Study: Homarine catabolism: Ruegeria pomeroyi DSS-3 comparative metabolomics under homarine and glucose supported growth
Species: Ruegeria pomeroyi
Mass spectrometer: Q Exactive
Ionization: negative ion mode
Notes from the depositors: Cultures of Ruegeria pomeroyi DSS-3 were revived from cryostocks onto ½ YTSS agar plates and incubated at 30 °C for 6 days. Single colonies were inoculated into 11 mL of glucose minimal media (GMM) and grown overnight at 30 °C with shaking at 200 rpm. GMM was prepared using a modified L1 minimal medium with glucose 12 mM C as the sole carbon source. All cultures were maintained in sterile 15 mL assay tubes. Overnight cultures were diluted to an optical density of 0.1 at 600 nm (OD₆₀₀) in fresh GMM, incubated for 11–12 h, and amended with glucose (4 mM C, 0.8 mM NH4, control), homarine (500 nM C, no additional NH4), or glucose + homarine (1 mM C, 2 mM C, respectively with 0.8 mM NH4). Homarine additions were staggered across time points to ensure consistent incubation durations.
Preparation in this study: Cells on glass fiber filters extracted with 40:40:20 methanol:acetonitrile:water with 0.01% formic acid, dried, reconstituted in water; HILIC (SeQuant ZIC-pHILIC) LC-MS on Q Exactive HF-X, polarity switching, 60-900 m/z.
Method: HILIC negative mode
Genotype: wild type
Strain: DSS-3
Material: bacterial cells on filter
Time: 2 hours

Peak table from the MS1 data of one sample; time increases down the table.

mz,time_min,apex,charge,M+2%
286.0712,2.22,1.1e5,-,-
441.1469,2.22,7.7e4,-,-
166.0804,2.22,7.0e4,-,-
250.1449,2.22,4.1e4,-,-
159.0667,2.24,4.3e5,-,-
131.0353,2.24,4.1e5,-,-
157.0511,2.24,4.0e5,-,-
95.0239,2.24,4.0e5,-,-
111.0553,2.24,3.7e5,-,-
177.0774,2.24,3.6e5,-,-
138.0663,2.24,3.4e5,-,-
215.0997,2.24,3.3e5,-,-
162.0665,2.24,3.1e5,-,-
146.0714,2.24,2.9e5,-,-
186.0779,2.24,2.9e5,-,-
108.0556,2.24,2.8e5,-,-
134.0714,2.24,2.8e5,-,-
189.0774,2.24,2.7e5,-,-
108.0192,2.24,2.7e5,-,-
97.0395,2.24,2.6e5,-,-
172.0621,2.24,2.5e5,-,-
173.0825,2.24,2.5e5,-,-
200.0937,2.24,2.4e5,-,-
144.0558,2.24,2.4e5,-,-
149.0459,2.24,2.3e5,-,-
119.0239,2.24,2.0e5,-,-
190.0729,2.24,2.0e5,-,-
187.0616,2.24,1.9e5,-,-
133.0397,2.24,1.9e5,-,-
161.0460,2.24,1.9e5,-,-
90.0086,2.24,1.8e5,-,-
67.0289,2.24,1.8e5,-,-
61.0165,2.24,1.7e5,-,-
94.0399,2.24,1.7e5,-,-
191.0932,2.24,1.7e5,-,-
96.0555,2.24,1.6e5,-,-
129.0546,2.24,1.5e5,-,-
173.0455,2.24,1.5e5,-,-
125.0346,2.24,1.5e5,-,-
139.0503,2.24,1.4e5,-,-
174.0778,2.24,1.4e5,-,-
216.0887,2.24,1.4e5,-,-
198.0780,2.24,1.4e5,-,-
164.0458,2.24,1.3e5,-,-
174.0665,2.24,1.2e5,-,-
146.0350,2.24,1.2e5,-,-
116.0243,2.24,1.2e5,-,-
117.0546,2.24,1.2e5,-,-
161.0824,2.24,1.2e5,-,-
99.0076,2.24,1.2e5,-,-
137.0347,2.24,1.1e5,-,-
127.0503,2.24,1.1e5,-,-
152.0457,2.24,1.1e5,-,-
201.0771,2.24,1.1e5,-,-
165.0773,2.24,1.1e5,-,-
184.0620,2.24,1.1e5,-,-
148.0619,2.24,1.0e5,-,-
123.0665,2.24,1.0e5,-,-
113.0345,2.24,9.8e4,-,-
104.0243,2.24,9.7e4,-,-
185.0823,2.24,9.5e4,-,-
137.0459,2.24,9.4e4,-,-
169.0975,2.24,9.1e4,-,-
94.0286,2.24,8.7e4,-,-
151.0504,2.24,7.7e4,-,-
215.0931,2.24,7.1e4,-,-
98.0348,2.24,6.9e4,-,-
187.0972,2.24,6.7e4,-,-
99.0440,2.24,6.4e4,-,-
126.0298,2.24,6.1e4,-,-
202.1085,2.24,5.3e4,-,-
138.0299,2.24,4.8e4,-,-
183.0667,2.24,4.7e4,-,-
101.0345,2.24,4.7e4,-,-
176.0015,2.26,1.2e5,-,-
140.0094,2.26,1.2e5,-,-
162.0777,2.26,1.1e5,-,-
192.0886,2.26,1.0e5,-,-
170.0814,2.26,6.6e4,-,-
226.9282,2.26,5.4e4,-,-
84.0272,2.26,4.7e4,-,-
215.0558,2.27,1.0e5,-,-
221.0807,2.27,7.1e4,-,-
85.0283,2.32,2.2e5,-,-
272.8834,2.32,5.6e4,-,-
147.0668,2.35,1.7e5,-,-
84.0191,2.35,8.1e4,-,-
76.9868,2.35,5.6e4,-,-
202.0728,2.35,5.4e4,-,-
85.0395,2.35,5.1e4,-,-
151.0616,2.35,4.7e4,-,-
152.0456,2.35,4.5e4,-,-
126.0298,2.35,4.1e4,-,-
191.0565,2.35,4.0e4,-,-
206.0465,2.35,3.8e4,-,-
61.0168,2.37,1.1e5,-,-
66.0085,2.38,1.6e5,-,-
152.9854,2.38,7.2e4,-,-
114.9346,2.38,4.3e4,-,-
96.9763,2.40,3.8e5,-,-
250.1448,2.40,4.4e4,-,-
274.0935,2.42,6.0e4,-,-
96.9589,2.43,3.8e5,-,-
66.0086,2.45,2.1e5,-,-
69.0082,2.45,1.1e5,-,-
165.0772,2.45,5.8e4,-,-
98.0348,2.45,5.1e4,-,-
61.0262,2.45,5.1e4,-,-
72.9919,2.45,4.7e4,-,-
140.9852,2.46,3.8e4,-,-
87.0188,2.49,4.8e4,-,-
123.9010,2.49,4.4e4,-,-
126.9862,2.51,4.5e4,-,-
156.9433,2.51,4.1e4,-,-
474.2864,2.53,4.5e4,-,-
78.9177,2.53,3.6e4,-,-
174.9612,2.56,3.6e4,-,-
226.9227,2.58,4.5e4,-,-
99.0552,2.58,4.0e4,-,-
115.0502,2.61,4.8e4,-,-
135.0554,2.62,5.2e4,-,-
135.0302,2.62,4.7e4,-,-
216.0885,2.62,3.8e4,-,-
61.0165,2.64,1.2e5,-,-
85.0395,2.64,3.7e4,-,-
85.9984,2.64,3.7e4,-,-
184.0620,2.65,5.3e4,-,-
104.0242,2.65,4.1e4,-,-
150.0300,2.65,3.7e4,-,-
114.9343,2.67,3.7e4,-,-
115.0052,2.69,5.2e4,-,-
61.0030,2.70,1.3e5,-,-
210.0590,2.70,1.1e5,-,-
204.0887,2.70,4.9e4,-,-
164.0345,2.72,5.0e4,-,-
233.9239,2.72,4.8e4,-,-
171.0669,2.73,2.3e5,-,-
144.0557,2.73,1.2e5,-,-
202.0730,2.73,6.5e4,-,-
133.0397,2.73,5.5e4,-,-
210.0782,2.73,5.0e4,-,-
183.0669,2.73,4.2e4,-,-
214.0801,2.75,1.3e5,-,-
119.0603,2.75,8.7e4,-,-
126.0298,2.75,4.4e4,-,-
194.9054,2.76,2.5e5,-,-
118.0036,2.76,3.7e4,-,-
89.0133,2.78,6.2e4,-,-
225.0890,2.78,5.5e4,-,-
152.0457,2.78,5.3e4,-,-
248.0798,2.78,4.5e4,-,-
138.0299,2.78,4.2e4,-,-
135.0666,2.80,1.4e5,-,-
226.9159,2.80,5.0e4,-,-
80.9156,2.80,4.7e4,-,-
76.0109,2.80,4.6e4,-,-
61.0166,2.83,2.2e5,-,-
123.0665,2.83,9.4e4,-,-
98.0348,2.83,4.1e4,-,-
174.9612,2.84,3.9e4,-,-
115.0025,2.86,3.8e4,-,-
250.1449,2.87,4.3e4,-,-
156.9434,2.87,4.1e4,-,-
257.0780,2.89,6.4e4,-,-
128.0091,2.91,5.9e4,-,-
206.1627,2.92,4.9e4,-,-
61.0027,2.94,9.8e4,-,-
210.0782,2.94,4.6e4,-,-
87.0188,2.95,3.9e4,-,-
145.0511,2.97,3.2e5,-,-
195.9054,2.97,5.8e4,-,-
233.9241,2.97,4.7e4,-,-
336.8987,2.97,4.2e4,-,-
146.0238,2.97,3.7e4,-,-
61.0007,2.99,2.5e5,-,-
102.0549,2.99,1.3e5,-,-
111.0189,2.99,1.3e5,-,-
336.3274,2.99,1.2e5,-,-
125.0346,2.99,9.7e4,-,-
130.0630,3.00,1.9e5,-,-
164.0345,3.00,4.6e4,-,-
138.0663,3.02,1.7e5,-,-
177.0774,3.02,1.3e5,-,-
104.0242,3.02,8.2e4,-,-
165.0773,3.02,6.5e4,-,-
94.0399,3.02,5.3e4,-,-
151.0616,3.02,5.1e4,-,-
84.0272,3.02,5.1e4,-,-
130.0568,3.02,4.7e4,-,-
120.0556,3.03,4.0e5,-,-
105.0446,3.03,3.0e5,-,-
123.0553,3.03,2.5e5,-,-
148.0507,3.03,2.4e5,-,-
118.0400,3.03,2.3e5,-,-
131.0353,3.03,2.1e5,-,-
150.0664,3.03,2.0e5,-,-
157.0511,3.03,1.7e5,-,-
108.0555,3.03,1.6e5,-,-
186.0778,3.03,1.4e5,-,-
175.0619,3.03,1.3e5,-,-
